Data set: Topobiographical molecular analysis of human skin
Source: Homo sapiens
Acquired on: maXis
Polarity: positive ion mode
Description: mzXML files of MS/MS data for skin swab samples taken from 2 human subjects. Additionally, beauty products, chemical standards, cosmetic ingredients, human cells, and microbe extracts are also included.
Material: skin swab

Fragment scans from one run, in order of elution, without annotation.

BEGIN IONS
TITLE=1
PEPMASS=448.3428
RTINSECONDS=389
133.085 12
188.098 10
210.119 9
265.174 10
274.181 10
296.175 10
298.163 10
323.232 9
340.211 14
342.770 9
348.725 27
349.218 14
351.203 18
351.696 11
403.882 12
439.822 79
440.324 100
440.827 29
442.301 90
442.804 31
443.307 21
448.338 54
END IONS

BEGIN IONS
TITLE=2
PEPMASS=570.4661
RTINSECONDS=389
124.082 37
177.115 41
210.124 30
221.141 28
243.064 28
245.949 30
251.086 24
254.138 29
271.272 26
287.171 27
316.292 24
342.767 33
359.323 26
371.220 49
397.249 27
434.106 26
531.504 27
547.848 26
552.259 27
553.432 100
554.434 48
568.412 27
END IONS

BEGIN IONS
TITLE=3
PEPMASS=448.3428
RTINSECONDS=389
113.133 7
177.114 9
199.121 7
221.134 7
276.162 7
295.693 8
296.182 8
296.206 8
309.183 7
340.207 18
342.755 7
348.725 26
415.264 7
423.120 8
431.323 12
431.799 8
439.825 100
440.328 80
440.827 16
441.323 12
442.302 87
442.806 42
END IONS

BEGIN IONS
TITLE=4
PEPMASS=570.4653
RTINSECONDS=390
133.085 25
141.166 10
177.112 15
223.150 10
227.199 9
265.166 13
271.270 9
273.267 9
287.167 9
315.290 15
371.229 26
373.241 9
480.801 10
527.985 10
549.823 13
551.260 9
553.430 74
554.431 23
555.429 28
556.439 11
560.873 10
570.458 100
END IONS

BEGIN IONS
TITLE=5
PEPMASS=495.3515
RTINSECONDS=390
113.133 15
133.087 27
177.110 26
210.115 16
221.147 16
243.155 12
254.146 17
265.164 13
271.264 18
359.319 13
392.754 19
395.726 15
406.248 24
483.850 87
484.353 82
484.847 37
486.325 89
486.834 47
487.331 29
492.365 100
492.865 73
493.371 40
END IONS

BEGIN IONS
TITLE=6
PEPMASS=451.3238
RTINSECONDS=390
89.061 9
144.087 9
155.099 9
199.122 13
221.138 14
227.096 9
298.178 12
299.737 8
312.745 9
320.172 9
348.718 15
351.204 25
351.704 13
362.223 14
428.799 10
439.826 33
440.328 33
442.300 100
442.801 36
443.304 27
448.335 14
448.844 20
END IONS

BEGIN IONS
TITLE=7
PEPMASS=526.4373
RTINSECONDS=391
127.149 11
133.087 17
175.093 9
177.109 26
183.207 11
200.102 9
221.139 16
265.163 10
271.259 12
315.295 14
327.203 25
345.211 8
428.264 12
428.764 10
494.309 8
494.828 9
509.405 99
510.404 32
511.403 12
519.359 8
524.401 8
526.430 100
END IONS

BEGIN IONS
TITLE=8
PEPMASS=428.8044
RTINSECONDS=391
124.081 9
133.086 22
155.100 10
156.948 8
210.117 9
227.192 8
265.161 12
271.259 13
276.157 9
307.664 9
318.200 9
340.206 19
409.295 14
417.809 36
418.312 18
418.812 16
420.289 100
420.795 21
421.292 21
426.319 13
426.823 11
428.801 55
END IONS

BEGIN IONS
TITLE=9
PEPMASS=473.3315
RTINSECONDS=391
133.087 16
168.114 13
199.122 19
221.139 19
232.131 14
254.146 17
276.749 17
362.225 22
373.209 23
384.740 18
453.325 27
461.839 55
462.339 68
462.838 50
463.345 26
464.314 100
464.816 67
465.314 30
470.348 66
470.853 47
471.295 13
473.332 88
END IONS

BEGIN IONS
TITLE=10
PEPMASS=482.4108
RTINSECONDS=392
102.074 7
124.086 7
133.086 28
144.074 8
177.113 36
195.122 10
221.140 11
239.147 7
240.113 7
243.152 7
265.162 8
283.175 23
298.740 7
384.240 15
421.825 7
450.286 9
450.783 17
456.041 7
465.377 100
466.375 20
467.381 14
482.406 30
END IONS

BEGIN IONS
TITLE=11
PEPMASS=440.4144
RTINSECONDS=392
113.131 4
115.076 14
116.076 6
124.080 5
133.088 14
144.075 6
155.101 5
177.110 15
188.104 5
208.131 4
239.152 7
265.171 7
271.268 6
333.189 5
340.213 7
340.711 7
361.834 7
398.792 5
419.460 5
421.354 17
422.354 11
440.410 100
END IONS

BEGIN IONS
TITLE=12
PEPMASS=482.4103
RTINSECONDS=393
126.082 5
133.086 19
156.107 5
177.115 15
178.117 6
189.040 5
219.082 6
221.141 8
222.138 7
227.236 11
265.163 6
271.264 11
283.176 40
284.179 8
353.209 8
387.201 5
450.281 11
450.797 9
461.277 6
465.379 100
466.381 28
467.388 7
END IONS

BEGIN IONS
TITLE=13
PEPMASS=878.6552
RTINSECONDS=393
97.104 39
133.084 54
171.135 36
222.144 33
265.165 26
283.256 25
408.988 33
485.302 38
618.380 31
701.427 33
747.078 31
795.522 26
861.619 100
862.624 43
863.628 21
874.513 31
875.043 31
876.101 34
END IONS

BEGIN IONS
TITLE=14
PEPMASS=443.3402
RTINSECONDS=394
115.077 3
134.088 3
155.103 2
166.089 5
171.026 2
188.100 3
199.127 2
221.135 2
279.225 3
288.182 2
288.922 3
301.799 3
311.263 2
318.694 2
323.897 2
329.192 3
411.739 2
413.770 3
423.354 2
440.409 26
441.413 23
443.334 100
END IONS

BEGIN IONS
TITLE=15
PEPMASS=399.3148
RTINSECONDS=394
107.965 48
152.995 60
177.114 100
276.081 55
286.174 50
333.190 55
333.862 48
344.078 50
END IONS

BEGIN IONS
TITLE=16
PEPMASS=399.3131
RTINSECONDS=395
107.965 87
133.085 87
134.088 83
161.112 83
166.086 100
188.019 79
197.129 79
233.149 79
254.141 83
268.109 79
269.181 83
360.251 83
379.344 92
381.949 87
END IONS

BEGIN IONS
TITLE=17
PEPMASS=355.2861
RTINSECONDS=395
149.981 6
177.112 6
244.905 8
261.233 8
292.924 5
293.271 6
296.278 6
313.903 5
314.298 6
329.918 5
331.301 5
351.870 5
352.885 6
355.282 100
END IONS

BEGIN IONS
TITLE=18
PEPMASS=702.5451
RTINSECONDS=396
133.086 4
134.093 2
175.092 2
177.110 2
221.137 4
227.234 2
253.245 2
265.158 3
271.261 2
283.262 2
315.292 2
327.205 2
349.885 2
353.216 2
415.259 3
503.304 2
597.882 2
685.512 14
686.513 7
687.517 5
697.385 2
702.537 100
END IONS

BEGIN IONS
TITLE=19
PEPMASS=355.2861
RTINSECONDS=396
182.886 6
267.832 6
297.138 7
310.874 6
331.306 7
353.270 6
355.281 100
END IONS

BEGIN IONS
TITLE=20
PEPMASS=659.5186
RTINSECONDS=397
113.131 4
133.086 16
153.833 4
177.113 16
183.210 7
204.007 4
221.137 6
223.147 6
267.170 4
271.262 9
309.191 6
315.292 9
327.190 5
354.222 5
397.253 6
421.357 7
459.284 13
597.472 5
641.482 53
642.491 24
643.491 10
659.515 100
END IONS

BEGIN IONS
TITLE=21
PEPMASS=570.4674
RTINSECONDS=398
113.130 7
133.086 27
177.112 10
208.097 5
221.138 7
227.196 8
227.235 6
255.233 47
256.240 6
265.163 9
271.260 5
315.291 19
327.204 10
371.226 29
465.376 6
509.407 10
553.433 100
554.434 32
555.442 8
561.872 6
562.372 8
564.346 6
END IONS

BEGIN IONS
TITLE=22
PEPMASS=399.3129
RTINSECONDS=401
177.085 3
185.157 3
232.924 4
314.841 4
317.326 5
319.017 5
327.841 3
332.820 3
355.958 3
397.286 4
399.308 100
END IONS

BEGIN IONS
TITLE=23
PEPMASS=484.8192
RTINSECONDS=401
115.977 7
133.086 21
159.981 9
255.234 72
256.239 17
258.249 7
271.266 7
283.171 15
334.197 7
371.197 8
384.241 7
405.702 8
428.194 8
465.381 49
466.382 15
473.827 8
474.318 8
476.291 20
476.860 8
482.405 100
482.824 12
483.311 8
END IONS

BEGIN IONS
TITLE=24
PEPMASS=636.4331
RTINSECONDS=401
133.086 33
182.070 13
228.212 11
255.231 100
283.258 17
332.190 11
347.172 12
362.197 12
381.122 11
424.737 11
436.969 13
472.541 14
526.259 11
567.300 13
611.305 17
621.082 13
625.400 11
627.911 12
628.417 21
628.951 13
630.404 18
630.891 14
END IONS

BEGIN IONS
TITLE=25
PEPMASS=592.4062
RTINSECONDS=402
109.098 7
122.074 5
133.085 10
177.113 8
255.233 98
256.236 17
283.264 6
284.268 8
285.173 5
327.207 8
437.243 5
523.270 6
567.302 5
583.883 21
584.389 19
584.888 6
585.395 6
586.370 9
587.054 7
589.890 6
590.335 7
592.398 100
END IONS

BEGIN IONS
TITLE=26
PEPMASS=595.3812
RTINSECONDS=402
99.043 4
133.085 7
177.110 4
255.232 100
256.235 23
257.238 5
283.263 5
349.180 4
393.225 5
442.798 5
480.244 6
575.872 4
583.893 7
584.386 11
584.892 8
585.399 5
586.363 12
588.713 5
592.399 43
592.899 39
593.399 16
595.376 50
END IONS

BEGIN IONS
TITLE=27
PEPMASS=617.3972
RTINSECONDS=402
118.104 9
131.070 10
133.088 11
177.110 13
232.130 9
255.232 100
256.235 33
284.267 14
494.583 10
501.789 9
567.288 11
574.208 10
575.333 9
594.867 9
605.904 20
605.958 10
608.873 14
614.412 46
614.484 94
614.908 50
615.419 54
615.490 67
END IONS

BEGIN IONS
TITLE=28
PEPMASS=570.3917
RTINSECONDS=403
129.058 3
133.086 7
155.067 3
177.111 6
255.232 100
256.235 17
257.237 2
283.258 3
375.208 3
479.249 3
553.435 5
559.392 2
561.871 10
562.371 11
562.871 5
564.351 14
564.851 8
564.961 2
565.356 3
567.689 3
568.393 3
570.386 89
END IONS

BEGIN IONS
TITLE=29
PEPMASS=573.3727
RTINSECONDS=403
111.044 5
113.061 4
133.085 11
255.233 100
256.234 26
257.237 7
283.266 6
331.171 5
479.249 5
553.430 5
561.872 7
562.370 14
562.876 7
564.349 16
564.851 9
565.351 4
568.013 5
570.384 51
570.453 15
570.888 44
571.385 22
571.459 13
END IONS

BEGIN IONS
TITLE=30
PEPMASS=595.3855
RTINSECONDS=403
99.041 10
133.087 15
177.110 13
199.174 19
255.234 100
256.237 22
283.264 23
307.173 11
359.135 10
437.201 10
503.256 13
569.291 11
583.885 20
584.390 15
586.370 23
587.058 10
592.401 43
592.733 10
592.899 53
593.391 24
593.705 11
595.378 60
END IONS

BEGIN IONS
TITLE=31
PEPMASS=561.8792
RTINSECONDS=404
111.043 14
113.099 10
133.088 13
155.066 16
255.232 100
256.234 51
263.151 21
283.260 19
315.692 12
387.232 12
387.308 15
500.121 10
539.795 13
550.327 11
553.687 13
554.374 21
557.702 11
558.827 20
559.031 16
559.328 24
560.293 21
560.338 13
END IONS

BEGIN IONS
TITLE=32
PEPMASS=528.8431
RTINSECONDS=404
99.046 2
133.085 5
211.204 2
221.140 2
255.232 100
256.236 22
285.153 2
375.204 3
437.238 2
509.408 4
517.847 22
518.349 18
518.848 5
518.885 2
520.322 14
520.825 10
521.323 4
521.823 2
526.360 34
526.434 7
526.861 19
528.838 68
END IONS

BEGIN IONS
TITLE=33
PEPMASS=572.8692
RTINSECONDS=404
133.085 24
177.109 15
227.240 8
255.232 100
256.235 31
283.265 12
330.117 10
516.662 9
540.340 8
553.331 8
553.429 14
561.876 17
562.370 18
564.350 10
566.034 9
566.359 8
566.639 8
570.385 54
570.457 52
570.707 8
570.885 45
572.867 65
END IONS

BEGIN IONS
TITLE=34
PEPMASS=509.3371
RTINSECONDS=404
133.084 3
177.111 3
255.232 100
256.236 25
257.236 2
261.131 2
296.148 3
303.143 3
307.176 4
357.221 4
393.207 3
401.245 4
435.228 3
479.254 3
498.311 30
498.813 18
499.316 4
499.819 4
506.288 5
506.824 42
507.324 32
507.823 12
END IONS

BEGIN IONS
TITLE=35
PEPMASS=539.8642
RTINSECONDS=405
177.117 8
255.232 100
256.235 53
283.266 10
307.180 9
315.674 9
391.193 8
426.263 9
463.248 12
506.288 11
506.793 12
510.022 9
514.779 9
528.316 9
529.848 12
531.863 8
536.700 10
536.826 13
537.293 8
537.333 24
537.818 14
539.857 52
END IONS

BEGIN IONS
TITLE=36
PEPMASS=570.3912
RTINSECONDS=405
121.105 18
133.085 24
145.074 16
177.115 27
255.232 100
260.103 15
283.265 23
284.264 19
304.142 15
538.281 17
540.499 17
546.486 18
547.281 16
553.429 27
561.351 17
561.865 22
566.365 18
566.696 17
566.904 18
567.354 15
568.013 17
570.385 88
END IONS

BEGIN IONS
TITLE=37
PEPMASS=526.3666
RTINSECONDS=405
100.049 2
109.065 4
133.085 6
177.113 3
211.206 3
255.232 100
256.234 20
257.239 5
431.331 3
435.220 3
484.274 3
484.800 2
509.402 7
517.846 38
518.350 13
518.849 9
520.322 24
520.824 7
521.325 5
521.831 5
524.459 6
526.360 45
END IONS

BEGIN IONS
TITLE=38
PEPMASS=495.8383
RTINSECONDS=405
95.086 3
109.069 3
109.106 4
111.043 7
133.084 7
175.091 3
186.092 3
211.199 5
252.123 3
252.941 3
255.232 100
256.236 21
257.240 5
285.156 3
379.238 3
446.067 4
484.294 3
484.786 3
485.794 3
493.272 8
493.799 5
495.833 20
END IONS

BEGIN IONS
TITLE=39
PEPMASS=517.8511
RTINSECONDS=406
177.090 14
202.069 6
255.232 100
256.234 16
283.261 8
307.170 6
315.699 7
416.233 7
484.770 12
487.285 10
495.283 7
506.875 7
507.808 7
508.340 11
509.013 7
512.872 11
514.807 7
515.309 7
515.366 7
516.241 7
516.281 11
517.850 21
END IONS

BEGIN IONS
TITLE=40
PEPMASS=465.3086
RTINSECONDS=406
125.060 3
133.086 5
177.111 3
211.206 4
221.138 4
241.136 2
255.232 100
256.235 17
257.237 3
265.161 2
283.167 2
296.157 2
307.174 2
349.184 4
357.187 2
420.222 2
454.286 12
454.789 9
462.263 3
462.796 13
463.296 13
463.806 7
END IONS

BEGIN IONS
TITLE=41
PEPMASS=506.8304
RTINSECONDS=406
131.066 7
133.088 13
160.062 6
189.043 8
230.114 6
255.232 100
256.236 29
283.266 10
323.203 6
410.211 6
483.941 8
489.828 6
495.833 16
496.335 28
496.839 9
497.827 11
498.311 30
498.822 11
498.997 6
504.348 27
504.845 42
506.825 58
END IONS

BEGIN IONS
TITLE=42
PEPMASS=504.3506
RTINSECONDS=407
111.042 14
125.093 7
133.085 18
161.112 8
175.070 8
255.233 100
256.235 39
315.999 8
377.204 7
384.221 8
406.251 8
413.831 8
471.321 8
476.786 7
495.833 39
496.329 14
498.310 17
498.814 20
501.381 18
501.850 11
502.367 11
504.346 67
END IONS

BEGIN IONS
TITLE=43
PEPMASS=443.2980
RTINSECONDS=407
111.047 3
161.072 3
171.139 4
186.092 3
197.112 5
211.204 7
219.125 3
222.954 3
243.121 3
255.232 100
256.234 21
257.240 3
296.151 3
338.194 5
398.863 5
432.270 8
432.773 5
433.274 5
440.252 5
440.758 10
441.254 9
441.292 7
END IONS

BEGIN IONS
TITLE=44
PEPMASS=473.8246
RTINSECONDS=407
128.162 9
133.087 8
202.101 8
218.091 8
224.065 8
227.199 15
255.232 100
255.284 10
256.233 20
257.237 12
289.152 8
297.103 8
360.708 8
440.262 9
441.260 12
443.267 8
462.252 11
468.846 9
471.249 14
471.750 22
472.259 14
473.823 13
END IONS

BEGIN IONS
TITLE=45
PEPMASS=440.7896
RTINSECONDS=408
111.051 6
133.089 6
171.139 20
182.070 6
197.111 7
211.205 23
216.085 6
223.090 6
233.063 10
239.144 9
255.232 100
256.234 23
327.222 8
421.282 7
421.358 15
429.787 19
430.297 19
432.271 33
432.775 21
433.274 12
438.304 13
438.372 13
END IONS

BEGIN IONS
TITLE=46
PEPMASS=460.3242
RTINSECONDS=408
99.083 9
111.118 6
133.086 8
165.032 7
230.105 7
251.073 7
252.129 7
255.231 100
256.237 9
256.269 7
263.148 8
282.129 8
296.158 6
335.656 10
363.731 6
451.809 14
452.307 11
454.289 48
454.790 15
457.289 7
457.347 19
458.317 8
END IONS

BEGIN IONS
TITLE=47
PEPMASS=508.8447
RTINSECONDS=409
124.079 5
212.215 4
218.099 4
227.200 4
233.078 5
243.123 5
255.231 100
256.236 18
298.159 5
345.148 4
396.670 5
478.311 4
490.850 5
497.851 18
498.353 13
498.856 9
499.340 8
500.331 9
500.831 23
501.322 6
506.360 40
506.866 29
END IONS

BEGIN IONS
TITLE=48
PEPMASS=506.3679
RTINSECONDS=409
133.087 9
196.092 5
254.144 6
255.232 100
256.234 24
283.261 5
307.166 5
333.187 5
379.125 5
421.270 6
429.903 5
449.812 6
468.767 5
476.309 6
489.241 5
497.849 36
498.349 20
498.853 13
500.323 26
500.838 8
503.744 6
504.336 8
END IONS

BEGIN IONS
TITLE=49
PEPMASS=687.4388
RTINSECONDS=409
89.054 3
171.141 5
177.110 3
233.069 3
234.075 3
255.240 3
283.262 16
309.268 3
331.174 4
428.519 3
437.235 4
459.219 4
600.766 4
617.362 3
653.405 3
667.467 3
675.402 3
675.929 3
683.479 6
683.921 5
684.466 8
687.430 100
END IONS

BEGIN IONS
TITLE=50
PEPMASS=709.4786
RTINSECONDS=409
133.085 8
171.138 4
195.119 4
199.171 4
221.137 4
239.145 6
255.232 100
256.236 26
257.239 6
275.154 4
283.263 21
284.268 7
287.143 3
299.256 6
305.155 4
375.205 4
387.308 4
666.434 3
697.940 8
698.437 6
706.462 7
709.474 31
END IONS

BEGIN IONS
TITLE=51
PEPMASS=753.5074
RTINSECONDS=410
131.073 8
133.087 19
171.137 7
177.115 19
199.170 6
255.232 100
256.235 27
263.113 8
283.263 73
284.267 12
309.190 9
331.176 7
376.203 7
709.479 7
741.465 12
741.969 7
742.468 7
749.963 7
750.476 10
750.970 10
751.441 13
753.497 26
END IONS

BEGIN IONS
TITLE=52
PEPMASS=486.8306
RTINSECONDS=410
212.204 12
232.136 7
255.232 100
256.234 44
283.263 8
295.690 7
310.937 7
384.245 8
456.287 7
475.834 24
476.840 9
477.296 11
477.343 14
478.311 51
478.809 10
479.319 10
480.309 8
484.347 32
484.790 15
484.852 21
485.302 11
486.827 47
END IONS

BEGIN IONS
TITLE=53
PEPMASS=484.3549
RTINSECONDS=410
133.087 8
142.941 6
173.076 6
233.070 6
255.232 100
256.237 18
333.184 8
337.228 7
399.817 7
410.663 6
465.309 6
465.385 7
467.314 12
467.830 10
474.805 6
475.838 49
476.329 9
476.831 7
478.311 13
478.827 8
482.404 9
484.352 28
END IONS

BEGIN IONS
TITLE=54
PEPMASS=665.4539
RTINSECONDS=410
99.048 8
133.086 7
155.056 8
157.087 7
177.110 12
199.167 12
255.233 100
256.238 39
283.262 37
284.266 27
287.144 11
305.166 8
360.716 7
393.722 7
417.215 7
437.225 7
497.342 8
504.765 8
582.691 7
653.409 9
661.388 7
665.453 23
END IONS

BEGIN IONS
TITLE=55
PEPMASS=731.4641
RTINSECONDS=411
133.087 5
171.139 4
177.113 3
199.095 2
199.168 3
255.233 2
256.232 4
283.262 25
284.268 6
285.267 3
419.224 2
481.265 2
503.243 2
719.450 2
719.948 7
720.456 2
727.951 3
728.470 3
728.960 2
729.441 2
729.927 4
731.454 100
END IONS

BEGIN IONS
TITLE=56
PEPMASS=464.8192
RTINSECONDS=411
115.110 7
174.074 10
201.008 6
213.210 6
221.143 8
226.046 7
255.231 100
256.233 26
265.167 9
311.056 7
334.746 8
401.209 8
443.254 10
453.822 11
456.300 25
456.812 14
457.285 8
459.984 8
462.339 17
462.851 10
463.256 9
464.815 18
END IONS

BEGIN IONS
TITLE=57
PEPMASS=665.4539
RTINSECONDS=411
100.990 8
111.045 8
133.083 15
177.112 9
178.113 13
207.014 7
213.105 7
217.109 8
255.232 100
256.232 33
283.263 55
284.271 21
300.984 8
324.187 8
327.199 8
371.706 8
437.228 12
463.351 9
654.905 8
656.397 8
659.018 9
663.891 8
END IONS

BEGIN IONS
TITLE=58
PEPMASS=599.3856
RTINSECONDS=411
95.085 7
135.029 6
174.985 6
243.123 8
261.139 7
277.086 5
281.258 6
283.264 22
304.811 7
348.677 9
359.821 7
371.158 7
456.847 6
522.158 6
536.262 6
546.286 6
590.361 7
593.684 6
597.405 6
597.673 8
597.750 6
599.377 100
END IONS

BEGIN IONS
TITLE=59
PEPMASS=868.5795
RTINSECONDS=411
177.105 5
255.232 6
256.239 6
257.231 7
280.122 5
283.267 5
309.283 8
448.148 7
639.359 6
640.352 10
642.368 7
704.939 7
715.329 6
732.273 5
749.623 5
824.972 5
838.567 6
864.527 10
864.608 20
865.616 9
866.556 5
868.570 100
END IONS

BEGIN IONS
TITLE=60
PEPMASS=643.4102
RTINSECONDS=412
139.041 5
177.111 6
191.102 13
198.087 7
205.102 6
221.136 7
239.232 8
283.265 25
284.269 19
287.152 5
309.285 9
310.275 5
323.164 5
327.208 6
371.239 6
475.259 9
490.290 5
575.843 5
598.864 6
631.875 5
640.410 6
643.403 100
END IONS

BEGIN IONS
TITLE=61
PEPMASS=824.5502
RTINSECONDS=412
111.040 3
123.122 4
227.063 4
255.230 7
256.235 12
283.261 7
548.295 3
595.325 17
596.336 5
740.593 4
752.931 4
800.398 4
803.567 4
804.949 3
815.464 3
818.515 3
820.510 6
820.596 14
820.895 4
821.507 6
821.613 11
824.541 100
END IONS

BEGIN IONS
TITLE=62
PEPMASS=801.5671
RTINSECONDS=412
109.102 7
133.087 12
134.088 7
161.125 8
177.111 12
179.117 8
255.233 100
256.236 29
283.262 29
299.262 7
309.189 8
353.216 8
387.309 8
485.302 10
514.202 7
694.898 7
718.635 10
769.882 7
796.544 8
797.970 8
798.496 15
799.506 18
END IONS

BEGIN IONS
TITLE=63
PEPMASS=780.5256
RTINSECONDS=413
109.071 3
175.098 3
199.172 3
255.235 6
256.238 5
257.238 6
283.264 20
284.261 4
426.271 3
434.769 4
551.301 5
552.305 4
631.385 3
657.630 5
741.886 3
771.787 4
774.916 4
776.477 3
776.558 8
777.469 3
777.558 5
780.516 100
END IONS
